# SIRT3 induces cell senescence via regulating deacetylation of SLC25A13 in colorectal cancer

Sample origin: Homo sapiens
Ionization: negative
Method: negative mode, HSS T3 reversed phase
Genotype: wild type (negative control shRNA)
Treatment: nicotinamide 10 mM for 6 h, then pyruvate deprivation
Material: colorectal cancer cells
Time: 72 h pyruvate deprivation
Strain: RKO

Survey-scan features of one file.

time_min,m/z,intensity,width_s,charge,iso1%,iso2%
13.12,198.0769,6.0e5,22,-,-,-
13.12,93.0075,4.7e5,24,-,-,-
13.12,354.1490,4.5e5,5,-,-,-
13.12,158.0454,4.1e5,8,-,-,-
13.12,91.0283,4.1e5,8,-,-,-
13.12,210.0769,3.6e5,8,-,-,-
13.12,292.2384,3.4e5,4,-,-,-
13.12,196.0612,3.4e5,24,-,-,-
13.12,144.0549,3.3e5,25,-,-,-
13.12,212.0926,3.1e5,22,-,-,-
13.12,155.0345,3.0e5,5,-,-,-
13.12,211.0722,3.0e5,23,-,-,-
13.12,118.9250,2.8e5,23,-,-,-
13.12,104.0235,2.8e5,25,-,-,-
13.12,239.1037,2.6e5,22,-,-,-
13.12,189.0765,2.5e5,22,-,-,-
13.12,89.0126,2.4e5,15,-,-,-
13.12,339.2134,2.3e5,5,-,-,-
13.12,160.0498,2.3e5,21,-,-,-
13.12,176.0448,2.3e5,24,-,-,-
13.12,228.0875,2.1e5,21,-,-,-
13.12,252.0991,2.1e5,21,-,-,-
13.12,146.0342,2.1e5,9,-,-,-
13.12,132.0184,2.0e5,9,-,-,-
13.12,223.0721,2.0e5,8,-,-,-
13.12,106.0354,1.9e5,9,-,-,-
13.12,190.0718,1.8e5,17,-,-,-
13.12,146.0705,1.8e5,21,-,-,-
13.12,141.0185,1.8e5,10,-,-,-
13.12,199.0721,1.7e5,23,-,-,-
13.12,156.0549,1.6e5,6,-,-,-
13.12,162.0655,1.6e5,27,-,-,-
13.12,118.0027,1.6e5,9,-,-,-
13.12,181.0498,1.5e5,9,-,-,-
13.12,109.0024,1.5e5,19,-,-,-
13.14,446.3747,3.1e5,14,-,-,-
13.14,338.2687,2.7e5,4,-,-,-
13.14,188.0561,2.6e5,63,-,-,-
13.14,227.2001,2.4e5,4,-,-,-
13.14,106.0430,2.3e5,6,-,-,-
13.14,174.0767,2.0e5,21,-,-,-
13.14,178.0605,1.7e5,7,-,-,-
13.14,142.0393,1.5e5,23,-,-,-
13.16,85.0025,1.4e6,34,-,-,-
13.17,134.0453,1.8e6,7,-,-,-
13.17,200.0559,2.3e5,68,-,-,-
13.17,432.1592,2.3e5,4,-,-,-
13.17,112.0021,1.9e5,58,-,-,-
13.17,326.2687,1.8e5,4,-,-,-
13.19,376.2479,2.0e6,4,1,23,-
13.19,319.2265,1.7e6,4,1,23,-
13.19,335.2216,1.4e6,4,-,-,-
13.19,317.2108,1.2e6,4,-,-,-
13.19,163.0608,7.6e5,22,-,-,-
13.19,360.2166,6.1e5,4,-,-,-
13.19,388.2480,5.7e5,5,-,-,-
13.19,360.2531,5.4e5,4,-,-,-
13.19,94.0028,4.7e5,4,-,-,-
13.19,285.2423,4.5e5,5,-,-,-
13.19,333.2058,4.5e5,5,-,-,-
13.19,78.9572,4.1e5,4,-,-,-
13.19,150.0290,4.0e5,26,-,-,-
13.19,390.2272,3.7e5,4,-,-,-
13.19,362.2323,3.6e5,4,-,-,-
13.19,349.2370,3.5e5,4,-,-,-
13.19,138.0290,2.7e5,19,-,-,-
13.19,152.0447,2.4e5,32,-,-,-
13.19,165.0399,2.4e5,12,-,-,-
13.19,232.0825,2.1e5,21,-,-,-
13.19,97.0024,2.1e5,18,-,-,-
13.19,162.0291,1.9e5,40,-,-,-
13.19,155.0444,1.9e5,9,-,-,-
13.19,136.0133,1.9e5,11,-,-,-
13.19,148.0610,1.9e5,16,-,-,-
13.19,251.1276,1.8e5,4,-,-,-
13.19,135.0181,1.7e5,23,-,-,-
13.19,189.0399,1.6e5,21,-,-,-
13.19,137.0450,1.6e5,14,-,-,-
13.19,193.0854,1.5e5,5,-,-,-
13.19,206.0668,1.5e5,14,-,-,-
13.21,269.2111,2.0e6,7,1,19,-
13.21,142.9271,1.8e6,9,-,-,-
13.21,353.1989,1.3e6,21,1,19,-
13.21,165.0175,1.1e6,8,-,-,-
13.21,582.5080,9.4e5,8,1,39,-
13.21,114.9322,9.3e5,9,-,-,-
13.21,231.9303,7.4e5,6,-,-,-
13.21,338.2324,6.1e5,5,-,-,-
13.21,585.3556,5.4e5,4,-,-,-
13.21,744.5610,5.3e5,29,1,47,-
13.21,108.0184,4.4e5,23,-,-,-
13.21,412.3051,4.0e5,4,-,-,-
13.21,130.9271,3.0e5,9,-,-,-
13.21,381.2300,2.8e5,22,-,-,-
13.21,281.0654,2.8e5,4,-,-,-
13.21,431.3360,2.7e5,5,-,-,-
13.21,214.0717,2.3e5,24,-,-,-
13.21,249.0982,2.1e5,7,-,-,-
13.21,205.0715,2.0e5,16,-,-,-
13.21,188.0924,2.0e5,27,-,-,-
13.21,201.0759,1.9e5,20,-,-,-
13.21,203.0557,1.7e5,21,-,-,-
13.21,99.0433,1.7e5,37,-,-,-
13.21,155.0695,1.5e5,13,-,-,-
13.22,326.2323,1.9e6,4,-,-,-
13.22,324.2167,1.8e6,5,1,17,-
13.22,285.2060,1.6e6,5,-,-,-
13.22,312.2168,1.2e6,5,-,-,-
13.22,314.2147,9.8e5,6,1,29,-
13.22,310.2012,9.3e5,5,-,-,-
13.22,283.1903,8.1e5,5,-,-,-
13.22,370.2219,8.0e5,4,-,-,-
13.22,377.2713,7.6e5,9,1,31,-
13.22,171.1009,6.8e5,6,-,-,-
13.22,284.2220,6.7e5,5,-,-,-
13.22,133.9217,6.1e5,11,-,-,-
13.22,98.9373,5.4e5,10,-,-,-
13.22,267.1954,5.4e5,4,-,-,-
13.22,365.2298,5.3e5,6,-,-,-
13.22,199.0960,5.0e5,6,-,-,-
13.22,354.2270,4.3e5,3,-,-,-
13.22,590.3626,3.7e5,5,-,-,-
13.22,296.2218,3.1e5,3,-,-,-
13.22,157.0852,2.4e5,16,-,-,-
13.22,218.1022,2.3e5,9,-,-,-
13.22,690.6014,1.8e5,16,-,-,-
13.22,135.0487,1.5e5,74,-,-,-
13.24,101.9319,1.3e6,11,-,-,-
13.24,129.0174,1.0e6,114,-,-,-
13.24,329.2473,9.2e5,4,-,-,-
13.24,434.3024,7.5e5,5,-,-,-
13.24,370.2946,6.5e5,5,-,-,-
13.24,299.1853,3.0e5,5,-,-,-
13.24,281.2110,2.5e5,4,-,-,-
13.24,380.1648,2.4e5,5,-,-,-
13.24,186.1118,1.9e5,12,-,-,-
13.24,144.9156,1.8e5,8,-,-,-
13.24,204.0875,1.7e5,14,-,-,-
13.24,207.0872,1.7e5,20,-,-,-
13.25,298.2011,7.0e5,6,-,-,-
13.25,129.9739,6.4e5,8,-,-,-
13.25,299.2214,5.5e5,6,-,-,-
13.25,175.0608,4.1e5,24,-,-,-
13.25,145.9249,3.4e5,11,-,-,-
13.25,202.0716,2.8e5,24,-,-,-
13.25,134.9200,1.9e5,8,-,-,-
13.25,369.1359,1.9e5,5,-,-,-
13.25,177.0765,1.9e5,21,-,-,-
13.25,182.0451,1.8e5,12,-,-,-
13.25,133.0388,1.8e5,24,-,-,-
13.25,201.0877,1.6e5,13,-,-,-
13.25,224.0925,1.5e5,15,-,-,-
13.25,727.5443,1.5e5,29,-,-,-
13.25,118.9309,1.5e5,10,-,-,-
13.27,131.0346,1.5e6,8,-,-,-
13.27,121.0501,1.1e6,23,-,-,-
13.27,171.0658,7.8e5,24,-,-,-
13.27,213.0879,6.7e5,23,-,-,-
13.27,225.0880,4.2e5,22,-,-,-
13.27,318.2537,3.7e5,7,-,-,-
13.27,149.0451,3.6e5,25,-,-,-
13.27,200.0924,3.1e5,21,-,-,-
13.27,161.0815,2.9e5,17,-,-,-
13.27,237.0881,2.4e5,13,-,-,-
13.27,227.1036,2.2e5,19,-,-,-
13.27,169.0500,2.2e5,14,-,-,-
13.27,105.0439,2.1e5,22,-,-,-
13.27,216.0875,1.8e5,21,-,-,-
13.27,116.9324,1.7e5,10,-,-,-
13.29,158.0705,7.9e5,25,-,-,-
13.29,196.9703,3.5e5,5,-,-,-
13.29,187.0607,2.6e5,22,-,-,-
13.29,382.1439,2.6e5,7,-,-,-
13.29,213.0137,2.5e5,13,-,-,-
13.29,183.0657,2.5e5,20,-,-,-
13.29,196.0236,2.4e5,8,-,-,-
13.29,155.0345,2.1e5,10,-,-,-
13.29,166.0604,2.0e5,22,-,-,-
13.29,187.1053,2.0e5,10,-,-,-
13.29,84.9888,1.5e5,5,-,-,-
13.30,110.0341,9.6e5,101,-,-,-
13.32,120.0184,3.2e5,42,-,-,-
13.32,159.0291,2.1e5,63,-,-,-
13.32,106.0354,1.9e5,10,-,-,-
13.32,143.0345,1.8e5,7,-,-,-
13.34,328.1822,2.2e5,19,-,-,-
13.34,358.2409,1.8e5,4,-,-,-
13.34,126.0178,1.6e5,65,-,-,-
13.35,134.0453,1.7e6,10,-,-,-
13.35,334.2376,2.3e5,4,-,-,-
13.35,160.0610,2.3e5,22,-,-,-
13.35,227.1275,1.5e5,5,-,-,-
13.37,350.2322,1.8e6,4,-,-,-
13.37,117.9172,1.5e6,10,-,-,-
13.37,352.2478,1.3e6,4,-,-,-
13.37,285.2422,8.9e5,4,-,-,-
13.37,311.2215,8.0e5,5,-,-,-
13.37,295.2265,6.5e5,4,-,-,-
13.37,293.2110,4.6e5,4,-,-,-
13.37,364.2477,4.5e5,4,-,-,-
13.37,309.2058,4.1e5,4,-,-,-
13.37,408.1592,3.1e5,5,-,-,-
13.37,380.2426,3.0e5,4,-,-,-
13.37,325.2370,2.8e5,5,-,-,-
13.37,692.6171,2.8e5,14,-,-,-
13.37,723.5148,2.3e5,8,1,49,-
13.37,213.1118,2.3e5,5,-,-,-
13.37,313.2371,2.2e5,8,-,-,-
13.37,395.1512,2.1e5,5,-,-,-
13.37,215.1274,2.1e5,55,-,-,-
13.37,325.1992,1.9e5,7,-,-,-
13.37,115.9600,1.7e5,6,-,-,-
13.39,279.2317,1.6e6,6,1,21,-
13.39,131.0345,1.6e6,4,-,-,-
13.39,489.2754,5.7e5,21,1,31,-
13.39,475.2871,4.8e5,22,-,-,-
13.39,91.0282,2.3e5,5,-,-,-
13.39,658.3872,2.3e5,4,-,-,-
13.39,114.9344,2.3e5,22,-,-,-
13.39,381.2450,2.2e5,8,-,-,-
13.39,301.0704,1.5e5,9,-,-,-
13.40,194.9721,5.6e5,6,-,-,-
13.40,329.2471,5.3e5,4,-,-,-
13.40,353.2142,5.0e5,18,-,-,-
13.40,96.8352,2.5e5,8,-,-,-
13.40,141.0187,2.1e5,17,-,-,-
13.42,183.9327,5.7e5,5,-,-,-
13.42,112.0385,1.6e5,8,-,-,-
13.43,465.3023,8.7e5,8,-,-,-
13.43,248.9720,8.2e5,28,-,-,-
13.43,367.2296,5.8e5,14,-,-,-
13.43,203.9380,2.4e5,11,-,-,-
13.43,321.2092,2.3e5,8,-,-,-
13.43,98.9472,2.0e5,15,-,-,-
13.45,269.1205,1.2e6,10,-,-,-
13.45,309.1730,6.9e5,5,-,-,-
13.45,865.4990,5.7e5,18,1,53,-
13.45,773.5312,4.8e5,18,-,-,-
13.45,323.1672,4.2e5,12,-,-,-
13.45,821.5631,3.9e5,10,-,-,-
13.45,421.2248,3.8e5,9,-,-,-
13.45,397.2247,3.8e5,3,-,-,-
13.45,417.2089,3.6e5,17,-,-,-
13.45,197.0257,1.8e5,20,-,-,-
13.47,129.9739,1.9e6,4,-,-,-
13.47,173.9245,1.3e6,4,-,-,-
13.48,344.8497,1.8e6,3,-,-,-
13.48,571.2865,1.8e6,4,1,26,-
13.48,488.7853,1.6e6,3,-,-,-
13.48,490.7832,1.3e6,3,-,-,-
13.48,359.8436,1.2e6,3,-,-,-
13.48,904.6152,1.1e6,7,1,53,-
13.48,714.5052,1.1e6,8,1,60,-
13.48,145.9399,1.1e6,3,-,-,-
13.48,206.9201,1.0e6,3,-,-,-
13.48,584.2115,9.1e5,3,-,-,-
13.48,628.2168,8.9e5,3,-,-,-
13.48,148.9169,8.6e5,3,-,-,-
13.48,324.8808,8.3e5,3,-,-,-
13.48,485.7902,8.0e5,3,-,-,-
13.48,196.9202,8.0e5,3,-,-,-
13.48,595.2866,6.2e5,3,-,-,-
13.48,506.3229,6.2e5,5,-,-,-
13.48,528.2708,5.9e5,6,-,-,-
13.48,150.9326,5.7e5,3,-,-,-
13.48,582.2815,5.5e5,4,-,-,-
13.48,506.2871,5.4e5,6,-,-,-
13.48,102.9313,5.2e5,4,-,-,-
13.48,740.5201,4.7e5,5,-,-,-
13.48,878.5996,4.6e5,8,-,-,-
13.48,555.2706,4.4e5,3,-,-,-
13.48,94.9246,4.2e5,3,-,-,-
13.48,281.2468,4.2e5,5,-,-,-
13.48,726.5404,3.9e5,8,-,-,-
13.48,536.2972,3.9e5,6,-,-,-
13.48,552.2713,3.8e5,7,-,-,-
13.48,746.5108,3.6e5,6,-,-,-
13.48,552.3285,2.8e5,6,-,-,-
13.48,720.4939,2.8e5,4,-,-,-
13.48,105.9187,2.5e5,3,-,-,-
13.48,790.5349,2.5e5,4,-,-,-
13.48,89.3986,2.0e5,10,-,-,-
13.48,852.5718,1.9e5,13,-,-,-
13.50,786.5259,2.0e6,7,1,50,-
13.50,335.8603,1.8e6,9,-,-,-
13.50,748.5090,1.4e6,6,1,46,19
13.50,810.5259,1.4e6,5,1,58,-
13.50,486.7871,1.4e6,3,-,-,-
13.50,320.8849,1.3e6,14,-,-,-
13.50,800.5415,1.3e6,11,-,-,-
13.50,745.5473,1.1e6,6,1,42,-
13.50,578.2162,1.1e6,5,1,34,67
13.50,716.5204,1.0e6,8,1,51,-
13.50,624.2218,9.4e5,6,-,-,-
13.50,522.2816,8.5e5,6,-,-,-
13.50,223.9104,8.3e5,5,-,-,-
13.50,406.8447,7.9e5,4,-,-,-
13.50,206.9711,7.1e5,15,-,-,-
13.50,760.5116,6.2e5,5,-,-,-
13.50,536.2062,5.8e5,7,-,-,-
13.50,762.5613,5.7e5,8,1,43,-
13.50,621.3020,5.7e5,3,-,-,-
13.50,688.4894,5.0e5,7,1,44,-
13.50,524.2974,4.9e5,8,-,-,-
13.50,726.1468,4.9e5,3,-,-,-
13.50,582.2109,4.8e5,6,-,-,-
13.50,719.5317,4.7e5,9,-,-,-
13.50,568.3596,4.5e5,6,-,-,-
13.50,311.8505,4.3e5,5,-,-,-
13.50,824.5417,4.3e5,4,-,-,-
13.50,762.5254,3.9e5,5,-,-,-
13.50,686.4734,3.3e5,6,-,-,-
13.50,98.9049,2.9e5,8,-,-,-
13.50,712.4892,2.7e5,8,-,-,-
13.50,496.2663,2.6e5,5,-,-,-
13.50,341.8542,2.6e5,5,-,-,-
13.50,435.2499,2.4e5,9,-,-,-
13.50,829.5759,2.4e5,8,-,-,-
13.50,807.5823,2.4e5,13,-,-,-
13.50,590.3436,2.2e5,7,-,-,-
13.50,827.5601,2.1e5,27,-,-,-
13.50,791.5963,1.9e5,7,-,-,-
13.50,780.5634,1.8e5,6,-,-,-
13.50,850.5557,1.6e5,11,-,-,-
13.51,159.8850,2.0e6,7,-,-,-
13.51,228.9032,1.4e6,5,-,-,-
13.51,309.8550,1.2e6,4,-,-,-
13.51,355.8479,1.1e6,7,-,-,-
13.51,484.7874,9.8e5,8,-,-,-
13.51,161.8829,9.5e5,7,-,-,-
13.51,163.9270,7.2e5,18,-,-,-
13.51,182.9176,4.1e5,5,-,-,-
13.51,623.2135,3.0e5,5,-,-,-
13.51,138.8583,3.0e5,8,-,-,-
13.51,126.8791,2.8e5,8,-,-,-
13.51,724.1465,1.7e5,7,-,-,-
13.51,417.8527,1.7e5,7,-,-,-
13.51,145.0852,1.5e5,78,-,-,-
13.52,136.8613,1.5e6,8,-,-,-
13.52,87.9234,1.3e6,14,-,-,-
13.52,199.8852,1.2e6,9,-,-,-
13.52,258.9147,1.1e6,15,-,-,-
13.52,123.9001,8.5e5,8,-,-,-
13.52,222.9120,8.4e5,8,-,-,-
13.52,153.8981,6.2e5,8,-,-,-
13.52,141.9106,3.8e5,12,-,-,-
13.52,328.8275,3.5e5,13,-,-,-
13.52,372.8375,3.4e5,7,-,-,-
13.52,170.8690,3.4e5,11,-,-,-
13.52,455.7849,3.1e5,7,-,-,-
13.52,225.9076,2.7e5,7,-,-,-
13.52,125.8971,2.7e5,7,-,-,-
13.52,195.8929,2.6e5,7,-,-,-
13.52,950.5024,2.5e5,5,-,-,-
13.52,178.9142,2.2e5,8,-,-,-
13.52,329.0289,2.1e5,14,-,-,-
13.52,128.8761,2.0e5,7,-,-,-
13.52,471.1127,2.0e5,9,-,-,-
13.52,147.9372,1.8e5,10,-,-,-
13.52,327.8532,1.5e5,14,-,-,-
13.54,122.8922,1.7e6,15,-,-,-
13.54,102.9468,1.3e6,15,-,-,-
13.54,180.9172,9.8e5,7,-,-,-
13.54,141.8662,6.8e5,11,-,-,-
13.54,404.8443,4.5e5,9,-,-,-
13.54,143.8633,4.2e5,11,-,-,-
13.54,96.8361,3.5e5,8,-,-,-
13.54,205.9217,3.3e5,17,-,-,-
13.54,119.9132,3.3e5,14,-,-,-
13.54,369.8412,2.4e5,15,-,-,-
13.54,345.8173,2.1e5,11,-,-,-
13.54,292.8950,2.0e5,11,-,-,-
13.54,143.9371,1.8e5,9,-,-,-
13.54,196.9249,1.7e5,13,-,-,-
13.54,190.9178,1.6e5,12,-,-,-
13.54,420.8393,1.6e5,12,-,-,-
13.54,326.8452,1.5e5,16,-,-,-
13.56,188.9314,1.6e6,15,-,-,-
13.56,353.8472,1.4e6,13,1,11,-
13.56,168.8853,1.1e6,13,-,-,-
13.56,334.8622,9.2e5,13,-,-,-
13.56,326.8285,8.6e5,12,-,-,-
13.56,187.9271,7.2e5,13,-,-,-
13.56,370.8373,7.0e5,11,-,-,-
13.56,191.9271,5.0e5,14,-,-,-
13.56,144.9414,4.1e5,15,-,-,-
13.56,343.8184,3.9e5,12,-,-,-
13.56,170.8823,3.8e5,12,-,-,-
13.56,635.2576,2.7e5,10,-,-,-
13.56,466.8148,1.7e5,11,-,-,-
13.56,133.0123,1.6e5,15,-,-,-
13.57,349.8655,1.6e6,12,1,17,-
13.57,180.8979,1.5e6,17,-,-,-
13.57,248.0788,1.1e6,10,2,25,-
13.57,482.7871,8.4e5,9,-,-,-
13.57,352.8520,8.2e5,20,-,-,-
13.57,310.8632,5.9e5,14,-,-,-
13.57,191.8535,3.5e5,11,-,-,-
13.57,498.7819,3.5e5,11,-,-,-
13.57,347.8705,2.7e5,7,-,-,-
